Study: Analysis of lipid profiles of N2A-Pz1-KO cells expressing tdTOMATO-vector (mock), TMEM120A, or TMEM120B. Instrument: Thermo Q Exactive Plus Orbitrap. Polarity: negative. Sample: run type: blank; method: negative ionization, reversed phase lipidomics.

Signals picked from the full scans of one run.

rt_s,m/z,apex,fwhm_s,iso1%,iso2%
1031,665.3550,2.2e4,13,-,-
1031,446.9818,2.5e4,17,-,-
1031,313.1916,2.2e4,7,-,-
1032,321.2105,2.2e4,8,-,-
1032,374.0281,2.2e4,14,-,-
1032,432.0131,2.1e4,15,-,-
1032,348.9432,2.1e4,6,-,-
1032,309.2047,1.9e4,6,-,-
1032,279.1636,3.4e4,12,-,-
1032,512.9494,1.9e4,44,-,-
1032,291.2097,1.9e4,6,-,-
1033,487.9276,1.9e4,4,-,-
1033,655.9431,1.9e4,20,-,-
1033,233.0432,2.7e4,73,-,-
1033,474.9783,2.3e4,8,-,-
1033,539.5042,2.3e4,20,-,-
1033,432.0506,2.0e4,5,-,-
1033,406.3045,1.9e4,5,-,-
1034,239.1290,8.3e4,9,-,-
1034,257.1033,2.1e4,6,-,-
1034,243.0362,2.0e4,8,-,-
1034,431.8742,2.5e4,15,-,-
1034,213.0153,2.4e4,9,-,-
1034,269.1759,2.1e4,21,-,-
1034,464.8505,2.0e4,18,-,-
1034,313.1756,1.9e4,7,-,-
1035,289.9982,2.3e4,14,-,-
1035,343.9977,2.0e4,6,-,-
1035,563.2580,2.7e4,49,-,-
1035,503.2058,2.2e4,5,-,-
1035,286.9277,2.1e4,12,-,-
1036,286.2024,2.7e4,83,-,-
1036,426.8893,2.3e4,3,-,-
1036,323.1686,1.9e4,5,-,-
1036,405.8194,2.6e4,35,-,-
1036,375.9850,2.3e4,7,-,-
1036,649.9535,2.1e4,5,-,-
1037,788.9774,2.6e4,17,-,-
1037,407.8164,2.4e4,9,-,-
1037,401.8674,2.3e4,17,-,-
1037,489.8981,2.1e4,26,-,-
1037,426.0008,2.0e4,6,-,-
1037,313.1916,2.0e4,3,-,-
1037,213.0153,3.2e4,6,-,-
1037,583.2451,2.1e4,6,-,-
1037,432.9900,2.0e4,4,-,-
1038,469.2030,3.4e4,35,-,-
1038,257.1395,2.2e4,8,-,-
1038,466.3108,2.1e4,5,-,-
1038,320.9969,2.1e4,12,-,-
1038,489.8722,1.9e4,16,-,-
1038,255.3628,1.9e4,15,-,-
1039,489.1904,2.9e4,48,-,-
1039,320.9017,2.5e4,42,-,-
1039,654.8864,2.2e4,5,-,-
1039,313.0613,1.9e4,9,-,-
1039,298.2469,2.0e4,22,-,-
1039,261.0381,2.0e4,6,-,-
1040,293.8229,2.5e4,21,-,-
1040,374.8797,2.3e4,22,-,-
1040,425.9120,2.3e4,12,-,-
1040,239.0922,2.1e4,6,-,-
1040,235.8643,2.1e4,6,-,-
1040,345.2817,2.8e4,19,-,-
1040,341.1288,2.4e4,12,-,-
1040,217.1082,2.2e4,24,-,-
1040,483.2185,1.9e4,4,-,-
1041,227.1290,2.5e4,21,-,-
1041,383.1747,2.3e4,5,-,-
1041,433.0449,2.0e4,5,-,-
1041,293.1793,8.0e4,231,-,-
1041,423.9149,3.4e4,27,-,-
1041,202.9399,2.1e4,10,-,-
1042,239.1290,6.9e4,6,-,-
1042,248.0801,2.9e4,21,-,-
1042,376.9084,2.5e4,11,-,-
1042,241.9834,2.2e4,6,-,-
1042,591.9780,2.0e4,19,-,-
1042,355.1114,2.0e4,4,-,-
1042,279.1636,3.8e4,21,-,-
1042,328.9787,2.2e4,4,-,-
1043,317.8673,3.0e4,48,-,-
1043,200.9611,2.2e4,5,-,-
1043,309.2047,2.0e4,6,-,-
1043,365.1758,3.9e4,77,-,-
1043,239.0919,2.6e4,13,-,-
1043,523.3311,2.2e4,7,-,-
1043,399.8704,2.0e4,5,-,-
1043,243.0362,2.0e4,6,-,-
1044,213.0150,2.6e4,7,-,-
1045,292.0615,2.9e4,163,-,-
1045,301.1657,2.1e4,4,-,-
1045,283.0799,3.7e4,4,-,-
1045,675.0653,2.1e4,8,-,-
1046,344.1274,2.5e4,25,-,-
1046,225.1861,2.4e4,25,-,-
1046,313.1916,2.4e4,8,-,-
1047,239.1290,7.7e4,4,-,-
1047,259.9086,2.6e4,204,-,-
1047,264.8803,2.1e4,11,-,-
1047,214.1894,1.9e4,16,-,-
1047,1053.8877,6.5e4,12,88,41
1047,315.1812,2.3e4,6,-,-
1047,387.0038,2.2e4,13,-,-
1047,204.0000,2.1e4,8,-,-
1048,321.2105,2.5e4,23,-,-
1048,857.9097,2.4e4,9,-,-
1048,273.1345,2.2e4,10,-,-
1048,237.8614,2.0e4,2,-,-
1048,253.1448,4.4e4,16,-,-
1048,259.1187,2.4e4,20,-,-
1048,258.9312,2.0e4,13,-,-
1048,491.8949,2.0e4,7,-,-
1049,223.1341,2.5e4,25,-,-
1049,871.9250,2.7e4,12,-,-
1049,589.0035,2.7e4,16,-,-
1049,242.9802,2.3e4,36,-,-
1049,287.1499,2.0e4,15,-,-
1049,348.9433,2.0e4,4,-,-
1050,433.0449,2.5e4,12,-,-
1050,214.1449,2.4e4,38,-,-
1050,321.9243,2.4e4,13,-,-
1050,265.9628,2.1e4,17,-,-
1050,412.2857,2.0e4,5,-,-
1050,613.0482,2.9e4,5,-,-
1050,596.0350,2.4e4,30,-,-
1050,548.9131,2.0e4,33,-,-
1051,239.1290,7.9e4,4,-,-
1051,253.1059,2.6e4,49,-,-
1051,489.9874,2.4e4,18,-,-
1051,298.2468,2.2e4,19,-,-
1051,512.0610,2.1e4,23,-,-
1051,512.9492,3.2e4,13,-,-
1051,380.7975,2.1e4,16,-,-
1051,303.1450,1.9e4,17,-,-
1052,319.8643,2.9e4,83,-,-
1052,407.0070,2.7e4,20,-,-
1052,213.0146,2.4e4,6,-,-
1052,345.2817,2.4e4,4,-,-
1053,583.2452,2.3e4,6,-,-
1053,432.9901,2.1e4,3,-,-
1053,210.0385,2.0e4,9,-,-
1054,200.9610,2.4e4,9,-,-
1054,474.9783,2.3e4,21,-,-
1054,269.1758,2.2e4,11,-,-
1054,379.2522,2.1e4,15,-,-
1054,217.1082,2.1e4,12,-,-
1054,466.8475,1.9e4,23,-,-
1055,229.1082,2.5e4,44,-,-
1055,428.8863,2.3e4,3,-,-
1055,383.3167,2.1e4,11,-,-
1055,500.9668,1.9e4,3,-,-
1055,239.0957,6.5e4,50,-,-
1055,408.1908,2.8e4,115,-,-
1055,481.0216,1.9e4,3,-,-
1056,289.9928,3.3e4,90,-,-
1056,213.0152,3.2e4,5,-,-
1056,202.9399,2.5e4,8,-,-
1056,316.0599,2.1e4,12,-,-
1056,315.1812,1.9e4,11,-,-
1056,350.0098,2.3e4,20,-,-
1056,405.8194,2.1e4,5,-,-
1056,314.0603,2.0e4,7,-,-
1057,263.9497,2.0e4,4,-,-
1057,239.0919,2.1e4,15,-,-
1057,412.3433,2.1e4,4,-,-
1057,314.8928,2.1e4,9,-,-
1057,649.9538,2.0e4,10,-,-
1058,318.9046,5.0e4,227,-,-
1058,306.9721,2.2e4,10,-,-
1058,409.4051,1.9e4,5,-,-
1058,264.8803,1.9e4,10,-,-
1059,239.1290,7.0e4,4,-,-
1059,368.2419,4.7e4,8,-,-
1059,491.0698,3.5e4,5,-,-
1059,489.8982,2.6e4,17,-,-
1059,328.9787,2.2e4,8,-,-
1059,236.9713,1.9e4,4,-,-
1059,374.8797,2.1e4,13,-,-
1060,483.2183,2.1e4,6,-,-
1060,213.0150,2.1e4,6,-,-
1061,345.0846,5.3e4,317,-,-
1061,429.8771,2.5e4,37,-,-
1061,234.1582,2.1e4,24,-,-
1061,539.5042,1.9e4,15,-,-
1061,342.1278,1.9e4,5,-,-
1061,425.9118,2.2e4,21,-,-
1061,345.2816,2.1e4,7,-,-
1062,595.9224,2.6e4,30,-,-
1062,243.0362,2.2e4,11,-,-
1062,341.1288,1.9e4,22,-,-
1062,259.0643,1.9e4,7,-,-
1063,283.2281,2.7e4,13,-,-
1063,279.1634,3.5e4,5,-,-
1063,434.8650,2.1e4,5,-,-
1063,309.1741,2.0e4,21,-,-
1064,489.8722,2.1e4,17,-,-
1064,439.3793,2.0e4,5,-,-
1064,315.2540,6.0e4,239,-,-
1064,372.9879,4.7e4,256,-,-
1065,571.9907,2.2e4,16,-,-
1065,281.1430,1.9e4,13,-,-
1065,444.9728,2.8e4,45,-,-
1065,257.1395,2.5e4,45,-,-
1065,213.0153,2.3e4,6,-,-
1065,433.0450,2.2e4,18,-,-
1065,350.0099,2.1e4,7,-,-
1065,285.9502,2.0e4,14,-,-
1066,405.8193,2.0e4,8,-,-
1066,427.0473,1.9e4,26,-,-
1066,225.0243,2.5e4,11,-,-
1066,341.1089,2.3e4,6,-,-
1066,383.0128,2.3e4,20,-,-
1066,210.0385,2.1e4,17,-,-
1067,429.8771,2.5e4,47,-,-
1067,313.9467,2.4e4,6,-,-
1067,344.1277,1.9e4,7,-,-
1067,227.1290,2.5e4,85,-,-
1067,201.9410,2.0e4,5,-,-
1067,464.8504,2.0e4,5,-,-
1067,313.1755,2.0e4,8,-,-
1067,655.9432,1.9e4,11,-,-
1068,214.1895,2.5e4,16,-,-
1068,202.9399,2.3e4,10,-,-
1068,412.3433,2.3e4,22,-,-
1068,248.0802,2.0e4,8,-,-
1068,468.2820,2.0e4,2,-,-
1068,241.9867,2.0e4,6,-,-
1068,309.2047,2.3e4,15,-,-
1068,325.0039,2.1e4,8,-,-
1068,213.0770,2.0e4,17,-,-
1068,309.2800,1.9e4,10,-,-
1069,213.0145,2.2e4,5,-,-
1069,489.9874,2.1e4,41,-,-
1069,239.0245,1.9e4,12,-,-
1069,377.2697,4.0e4,64,-,-
1069,475.0304,2.9e4,72,-,-
1069,321.2106,2.1e4,16,-,-
1069,453.0197,1.9e4,10,-,-
1070,422.9375,2.2e4,11,-,-
1070,273.1345,2.0e4,5,-,-
1070,310.9722,2.0e4,22,-,-
1070,239.1290,7.8e4,6,-,-
1070,286.2024,2.4e4,29,-,-
1070,313.1916,2.0e4,3,-,-
1070,279.1273,1.9e4,25,-,-
1071,491.0699,2.7e4,12,-,-
1071,341.2228,2.4e4,23,-,-
1071,212.9885,2.1e4,22,-,-
1072,429.1541,3.3e4,8,-,-
1072,321.9243,2.6e4,21,-,-
1072,213.0153,2.4e4,8,-,-
1072,399.8704,2.3e4,7,-,-
1072,529.2592,2.2e4,12,-,-
1072,446.9819,2.0e4,10,-,-
1072,203.0926,1.9e4,3,-,-
1072,269.0883,4.3e4,15,-,-
1072,432.0130,2.7e4,90,-,-
1073,374.8798,2.5e4,13,-,-
1073,229.1082,2.1e4,31,-,-
1073,286.9277,2.4e4,32,-,-
1073,263.9498,2.3e4,19,-,-
1073,313.0612,2.3e4,54,-,-
1073,489.8981,2.2e4,7,-,-
1073,503.2058,2.2e4,26,-,-
1073,482.2580,2.0e4,15,-,-
1073,306.9722,2.0e4,6,-,-
1074,239.1290,8.0e4,3,-,-
1074,239.0957,5.8e4,6,-,-
1074,775.6154,2.1e4,16,-,-
1074,279.1636,3.5e4,46,-,-
1075,229.1809,2.9e4,101,-,-
1075,259.1187,2.6e4,10,-,-
1075,245.1031,2.5e4,12,-,-
1075,286.0033,2.5e4,4,-,-
1075,214.1450,2.0e4,7,-,-
1075,243.1966,2.6e4,76,-,-
1075,694.9582,2.3e4,19,-,-
1075,482.2974,2.0e4,27,-,-
1076,318.9498,5.7e4,241,-,-
1076,383.3167,2.5e4,13,-,-
1076,405.2235,2.2e4,5,-,-
1076,383.0128,2.0e4,4,-,-
1076,411.3479,2.2e4,21,-,-
1076,406.3044,2.1e4,12,-,-
1076,380.7976,2.1e4,6,-,-
1076,298.2469,2.0e4,18,-,-
1076,242.9802,1.9e4,7,-,-
1077,223.1341,2.3e4,49,-,-
1077,317.8673,2.3e4,28,-,-
1077,350.0098,2.2e4,10,-,-
1077,301.1656,2.2e4,8,-,-
1077,283.1553,2.1e4,18,-,-
1077,399.8704,2.1e4,6,-,-
1077,217.1082,2.0e4,6,-,-
1077,529.9621,2.0e4,6,-,-
1078,498.9698,3.0e4,203,-,-
1078,487.9275,2.1e4,8,-,-
1078,529.2593,2.0e4,5,-,-
1078,208.0114,2.0e4,51,-,-
1078,266.9630,2.8e4,25,-,-
1078,293.9821,2.3e4,7,-,-
1078,345.2816,1.9e4,6,-,-
1079,260.9995,2.3e4,15,-,-
1079,913.9709,2.0e4,7,-,-
1079,407.2836,2.0e4,8,-,-
1079,239.2018,2.2e4,7,-,-
1079,328.9787,2.2e4,18,-,-
1079,315.1813,2.0e4,9,-,-
1080,498.1705,2.4e4,7,-,-
1080,293.8229,2.2e4,11,-,-
1080,426.0007,2.2e4,25,-,-
1080,281.1426,2.2e4,4,-,-
1080,258.9312,2.7e4,38,-,-
1080,257.0044,2.3e4,72,-,-
1080,318.2286,2.2e4,6,-,-
1080,422.9374,1.9e4,14,-,-
1081,239.1290,7.5e4,8,-,-
1081,301.0097,2.1e4,8,-,-
1081,434.8651,2.0e4,10,-,-
1081,241.9868,2.3e4,6,-,-
1081,283.2281,2.3e4,12,-,-
1082,571.9907,2.4e4,25,-,-
1082,202.9399,2.3e4,9,-,-
1083,615.9290,3.1e4,50,-,-
1083,400.2551,2.9e4,54,-,-
1083,255.1241,2.3e4,3,-,-
1083,314.0603,2.1e4,10,-,-
1083,259.0643,2.1e4,20,-,-
1083,236.9714,1.9e4,8,-,-
1083,213.1497,6.5e4,191,-,-
1083,550.9100,4.4e4,10,-,-
1083,301.2173,2.1e4,11,-,-
1083,351.1289,2.1e4,3,-,-
1084,217.1082,2.3e4,12,-,-
1084,306.9721,2.3e4,11,-,-
1084,489.8722,2.3e4,8,-,-
1084,512.0610,2.1e4,18,-,-
1084,529.2593,2.1e4,6,-,-
1085,239.0957,5.0e4,10,-,-
1085,213.0151,2.4e4,6,-,-
1085,411.3481,2.0e4,3,-,-
1085,510.9884,1.9e4,4,-,-
1086,453.0198,2.1e4,13,-,-
1086,627.9123,3.1e4,142,-,-
1086,316.0598,2.1e4,29,-,-
1086,231.1239,2.0e4,6,-,-
1087,416.0220,2.8e4,7,-,-
1087,241.9835,2.3e4,18,-,-
1087,374.0281,1.9e4,28,-,-
1087,309.1737,1.9e4,13,-,-
1087,239.1290,8.1e4,9,-,-
1087,257.1759,3.0e4,21,-,-
1087,484.9530,2.9e4,70,-,-
1087,239.2018,2.3e4,9,-,-
1087,383.0128,2.1e4,7,-,-
1088,236.9469,3.0e4,89,-,-
1088,313.0785,2.7e4,119,-,-
1088,371.9052,2.5e4,80,-,-
1088,498.1705,2.0e4,10,-,-
1088,301.1656,2.0e4,12,-,-
1088,510.2894,2.7e4,14,-,-
1088,213.0767,2.2e4,8,-,-
1088,265.9628,2.1e4,4,-,-
1088,213.0152,2.0e4,6,-,-
1088,387.0040,2.0e4,14,-,-
1089,253.1447,3.3e4,27,-,-
1089,508.9974,2.2e4,29,-,-
1089,287.1500,2.0e4,17,-,-
1089,485.9305,3.2e4,15,-,-
1089,310.9722,2.1e4,13,-,-
1089,425.9120,2.1e4,28,-,-
1089,394.9759,2.0e4,27,-,-
1089,346.8832,1.9e4,5,-,-
1090,209.0796,2.9e4,131,-,-
1090,554.0071,2.5e4,65,-,-
1090,434.8650,2.2e4,11,-,-
1090,241.9868,2.0e4,3,-,-
1090,694.9581,2.2e4,5,-,-
1090,482.2580,2.0e4,5,-,-
1091,544.9658,2.9e4,21,-,-
1091,503.2059,2.5e4,24,-,-
1091,317.2505,1.9e4,6,-,-
1091,301.0097,1.9e4,7,-,-
1092,616.0229,3.2e4,20,-,-
1092,289.0136,2.8e4,153,-,-
1092,285.9502,2.1e4,4,-,-
1092,343.1762,2.0e4,6,-,-
1092,595.9223,1.9e4,10,-,-
1092,245.1395,2.1e4,7,-,-
1092,425.2757,2.0e4,6,-,-
1093,344.1275,2.6e4,18,-,-
1093,321.2105,1.9e4,15,-,-
1093,341.1288,2.0e4,20,-,-
1093,433.0450,2.0e4,9,-,-
1094,284.0297,2.4e4,17,-,-
1094,379.2522,2.1e4,12,-,-
1094,383.0128,2.5e4,8,-,-
1095,529.2593,2.4e4,5,-,-
1095,426.8892,2.2e4,18,-,-
